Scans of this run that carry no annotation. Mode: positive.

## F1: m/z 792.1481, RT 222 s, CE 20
Product m/z,Int. [%]
89.060,100
133.087,61
103.076,47
177.114,41
147.102,39
101.060,31
87.081,24
101.096,23
159.139,21
73.064,21

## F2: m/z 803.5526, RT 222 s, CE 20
Product m/z,Int. [%]
89.059,100
133.086,88
147.102,57
103.076,40
115.113,35
87.044,32
101.096,32
159.138,31
177.112,28
191.128,26

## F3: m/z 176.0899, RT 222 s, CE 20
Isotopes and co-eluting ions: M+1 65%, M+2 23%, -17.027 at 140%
Product m/z,Int. [%]
71.049,100
113.060,83
141.055,60
159.066,58
114.092,55
123.045,51
95.050,48

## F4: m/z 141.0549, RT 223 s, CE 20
Product m/z,Int. [%]
95.087,100

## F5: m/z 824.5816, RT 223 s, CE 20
Product m/z,Int. [%]
89.060,100
133.087,69
103.076,50
147.101,46
549.484,42
191.129,34
101.062,32

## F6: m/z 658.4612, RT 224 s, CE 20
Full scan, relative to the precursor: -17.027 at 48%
Product m/z,Int. [%]
133.086,100
89.060,95
147.102,72

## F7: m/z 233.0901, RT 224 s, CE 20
Product m/z,Int. [%]
199.098,100
135.081,77
93.070,72
153.091,61
163.076,52
117.071,33
91.054,33
181.087,31
177.092,29
85.028,28
107.085,23
130.068,20

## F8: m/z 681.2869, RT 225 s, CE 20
Product m/z,Int. [%]
663.457,100
89.060,58
664.459,54
133.087,52
103.075,30
147.101,29
607.392,26
191.129,25
665.461,18
177.114,15

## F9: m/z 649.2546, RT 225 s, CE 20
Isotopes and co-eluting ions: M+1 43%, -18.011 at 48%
Product m/z,Int. [%]
89.060,100
649.258,72
133.088,69
299.141,56
191.129,51

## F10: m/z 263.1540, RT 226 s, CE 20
Product m/z,Int. [%]
123.081,100
95.086,42
151.076,34
169.087,21
227.128,21
81.070,18
187.097,15
141.092,14
105.070,11
79.054,10
124.085,7

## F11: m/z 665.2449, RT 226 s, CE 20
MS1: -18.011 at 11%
Product m/z,Int. [%]
665.246,100
315.135,83
89.060,68
103.076,45
147.103,42
133.087,41
443.144,40
529.210,33
191.129,31
647.237,29
177.113,24

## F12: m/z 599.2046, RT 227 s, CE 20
Product m/z,Int. [%]
599.204,100
341.304,64
337.274,52
339.289,51
383.125,43
553.193,30
583.326,29
380.151,27

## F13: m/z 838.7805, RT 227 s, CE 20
Product m/z,Int. [%]
89.060,100
133.087,62
103.076,51
577.521,42
147.102,38
101.060,26

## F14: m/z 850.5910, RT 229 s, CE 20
Product m/z,Int. [%]
575.505,100
576.507,40
577.518,32
89.060,27
133.088,17
103.075,17
835.537,16
177.113,13
147.102,10
578.524,10

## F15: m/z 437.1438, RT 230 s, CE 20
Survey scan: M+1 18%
Product m/z,Int. [%]
207.091,100
235.098,31
421.152,24
208.095,13
385.174,12
375.138,8
192.081,8
377.126,7
422.156,7
393.148,7
401.216,4

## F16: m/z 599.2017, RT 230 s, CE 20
Product m/z,Int. [%]
341.304,100
599.201,91
339.288,61
383.125,57
337.272,51
133.087,28
583.326,26

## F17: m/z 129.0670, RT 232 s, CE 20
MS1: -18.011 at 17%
Product m/z,Int. [%]
86.098,100

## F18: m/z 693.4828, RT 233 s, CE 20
Product m/z,Int. [%]
89.060,100
133.086,85
103.075,69
147.103,55
191.128,39
87.045,26

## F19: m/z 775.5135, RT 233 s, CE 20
Product m/z,Int. [%]
89.060,100
133.086,68
103.075,49
147.103,38
191.129,26
177.114,25
159.139,19
87.081,18
101.097,15

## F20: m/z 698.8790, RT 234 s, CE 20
Product m/z,Int. [%]
89.060,100
133.087,69
103.076,60
147.104,46
101.059,29
87.080,27
177.113,26
191.129,21
101.095,20

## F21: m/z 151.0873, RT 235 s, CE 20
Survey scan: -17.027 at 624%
Product m/z,Int. [%]
93.069,100

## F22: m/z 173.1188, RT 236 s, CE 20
Product m/z,Int. [%]
113.060,100

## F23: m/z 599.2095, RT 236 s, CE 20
Product m/z,Int. [%]
599.205,100
341.306,57
337.276,41
383.125,39
339.292,30
365.115,28
553.189,21
377.150,20
235.096,17

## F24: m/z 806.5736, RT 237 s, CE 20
Product m/z,Int. [%]
806.568,100
184.074,86
89.060,83
133.086,68
103.076,65
147.102,37
177.112,30
101.060,27
87.080,26
191.129,26
85.065,23
205.144,22
117.091,21
115.112,21
145.122,21

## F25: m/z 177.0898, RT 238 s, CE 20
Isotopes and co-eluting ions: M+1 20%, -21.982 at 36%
Product m/z,Int. [%]
118.066,100

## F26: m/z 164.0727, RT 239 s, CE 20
Product m/z,Int. [%]
100.076,100

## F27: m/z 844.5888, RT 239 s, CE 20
Product m/z,Int. [%]
89.060,100
147.102,62
133.086,61
103.076,54
177.113,41
633.259,31
191.126,31
87.045,30

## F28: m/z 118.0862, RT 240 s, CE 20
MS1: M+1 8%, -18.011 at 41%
Product m/z,Int. [%]
72.081,100

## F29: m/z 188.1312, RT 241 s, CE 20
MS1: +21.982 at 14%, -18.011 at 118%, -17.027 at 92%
Product m/z,Int. [%]
109.065,100
95.086,96
137.059,90
97.066,83

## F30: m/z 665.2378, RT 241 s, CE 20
Product m/z,Int. [%]
665.246,100
315.135,63
89.060,55
133.086,37
647.238,33
443.146,32
103.076,27
461.157,24
147.102,24
315.097,23
587.217,22
529.211,22
181.073,20
333.107,15

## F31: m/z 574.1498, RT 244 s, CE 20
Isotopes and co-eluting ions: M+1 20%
Product m/z,Int. [%]
181.072,100
182.075,11

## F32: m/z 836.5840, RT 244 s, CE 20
Product m/z,Int. [%]
89.060,100
133.087,59
147.102,48
103.075,41
181.073,34
834.599,32
117.091,30
191.129,30
87.080,24
101.060,23

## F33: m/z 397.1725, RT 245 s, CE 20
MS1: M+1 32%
Product m/z,Int. [%]
181.072,100
182.076,8

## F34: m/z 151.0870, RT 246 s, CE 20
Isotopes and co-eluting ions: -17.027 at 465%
Product m/z,Int. [%]
93.070,100

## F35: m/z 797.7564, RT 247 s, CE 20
Product m/z,Int. [%]
89.060,100
133.087,63
103.075,48
147.103,47
177.111,28
191.128,21
87.080,19
361.273,19
101.097,17

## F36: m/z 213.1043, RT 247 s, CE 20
Product m/z,Int. [%]
177.092,100
170.080,60
185.106,51

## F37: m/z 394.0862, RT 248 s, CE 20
Product m/z,Int. [%]
181.073,100
376.262,9

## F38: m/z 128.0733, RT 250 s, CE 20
Product m/z,Int. [%]
70.066,100
100.077,81

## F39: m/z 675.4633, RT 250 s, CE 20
Product m/z,Int. [%]
89.060,100
133.086,71
103.076,44
177.113,37
147.103,36
663.453,30
181.072,29
87.081,29

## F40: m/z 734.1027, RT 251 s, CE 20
Product m/z,Int. [%]
89.060,100
133.087,62
103.076,36
147.103,31
732.552,22
191.128,21
117.091,17
184.075,17
177.112,17
87.080,15
159.140,14
235.152,12
85.064,12

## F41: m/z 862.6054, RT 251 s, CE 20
Product m/z,Int. [%]
89.060,100
133.088,58
603.542,47
147.102,46
103.075,37
117.091,34
87.081,33
191.131,32

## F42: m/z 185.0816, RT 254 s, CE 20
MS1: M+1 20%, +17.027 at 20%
Product m/z,Int. [%]
126.092,100

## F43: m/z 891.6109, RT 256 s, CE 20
Product m/z,Int. [%]
89.060,100
133.086,84
103.075,49

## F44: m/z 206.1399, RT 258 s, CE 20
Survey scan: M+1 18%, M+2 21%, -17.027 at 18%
Product m/z,Int. [%]
76.075,100

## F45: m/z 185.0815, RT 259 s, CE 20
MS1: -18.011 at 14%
Product m/z,Int. [%]
124.076,100

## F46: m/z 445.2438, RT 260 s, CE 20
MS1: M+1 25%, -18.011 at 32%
Product m/z,Int. [%]
255.159,100
427.232,60
429.239,46
241.142,43

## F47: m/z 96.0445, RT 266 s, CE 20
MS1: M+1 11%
Product m/z,Int. [%]
79.042,100
96.044,64

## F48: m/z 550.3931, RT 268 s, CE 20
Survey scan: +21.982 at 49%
Product m/z,Int. [%]
548.367,100
104.107,77
184.074,73
550.385,62
496.342,42
547.360,32
185.077,17

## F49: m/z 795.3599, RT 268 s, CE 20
Product m/z,Int. [%]
89.060,100
133.087,73
103.075,51
496.340,44
129.092,28

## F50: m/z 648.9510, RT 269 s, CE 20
Product m/z,Int. [%]
184.074,100
89.060,80
133.087,41

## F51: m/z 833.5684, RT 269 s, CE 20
Product m/z,Int. [%]
133.087,100
89.060,84
191.129,53
145.125,43

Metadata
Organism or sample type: Homo sapiens
Instrument: Bruker Impact II QqTOF
Study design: Serum metabolomics of adults with NAFLD-related cirrhosis, grouped as compensated or decompensated at baseline. The study asks whether serum metabolic signatures support gut microbial signatures of hepatic decompensation.
Run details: clinical group: compensated NAFLD-related cirrhosis; method: HILIC; SeQuant ZIC-pHILIC Column; Bruker Impact II QqTOF; material: serum; chromatography: HILIC; SeQuant ZIC-pHILIC Column
Study: Cirrhosis-related metabolomics study
